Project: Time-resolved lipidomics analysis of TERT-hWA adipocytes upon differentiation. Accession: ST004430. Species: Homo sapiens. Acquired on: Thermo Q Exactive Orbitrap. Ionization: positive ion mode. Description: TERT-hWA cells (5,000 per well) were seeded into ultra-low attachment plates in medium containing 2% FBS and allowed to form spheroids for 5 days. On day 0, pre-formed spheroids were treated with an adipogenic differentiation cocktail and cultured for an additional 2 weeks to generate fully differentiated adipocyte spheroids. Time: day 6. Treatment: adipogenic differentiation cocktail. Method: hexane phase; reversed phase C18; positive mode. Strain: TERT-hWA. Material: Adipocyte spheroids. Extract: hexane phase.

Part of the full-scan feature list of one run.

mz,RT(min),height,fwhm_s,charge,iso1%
360.208,2.20,2.1e4,14,-,-
271.190,2.20,1.8e4,19,-,-
356.316,2.20,1.6e4,38,-,-
394.317,2.25,2.5e5,19,1,22
422.348,2.25,1.2e5,19,1,26
376.285,2.25,5.7e4,19,-,-
364.811,2.25,3.9e4,252,-,-
498.401,2.25,3.2e4,22,-,-
294.878,2.25,2.8e4,153,-,-
404.839,2.25,2.6e4,132,-,-
542.427,2.25,2.5e4,19,-,-
275.201,2.25,1.6e4,22,-,-
425.215,2.30,2.2e5,14,-,-
378.322,2.30,1.5e5,19,1,22
350.290,2.30,7.7e4,22,-,-
497.425,2.30,5.0e4,27,-,-
279.195,2.30,4.4e4,22,-,-
672.490,2.30,4.3e4,11,-,-
420.260,2.30,3.9e4,11,-,-
296.863,2.30,3.0e4,178,-,-
271.227,2.30,1.9e4,16,-,-
537.167,2.30,1.7e4,59,-,-
412.781,2.30,1.6e4,35,-,-
280.891,2.34,3.1e4,186,-,-
507.330,2.34,2.9e4,11,-,-
355.246,2.34,2.3e4,16,-,-
468.355,2.34,2.0e4,11,-,-
283.176,2.34,1.9e4,44,-,-
374.766,2.34,1.8e4,44,-,-
283.890,2.34,1.7e4,19,-,-
274.274,2.34,1.7e4,27,-,-
283.840,2.34,1.6e4,22,-,-
530.406,2.39,1.3e5,16,1,32
323.222,2.39,8.0e4,16,-,-
628.463,2.39,7.4e4,11,-,-
429.319,2.39,6.6e4,14,-,-
386.290,2.39,5.7e4,14,-,-
334.295,2.39,5.0e4,33,-,-
407.337,2.39,4.2e4,14,-,-
454.374,2.39,3.5e4,16,-,-
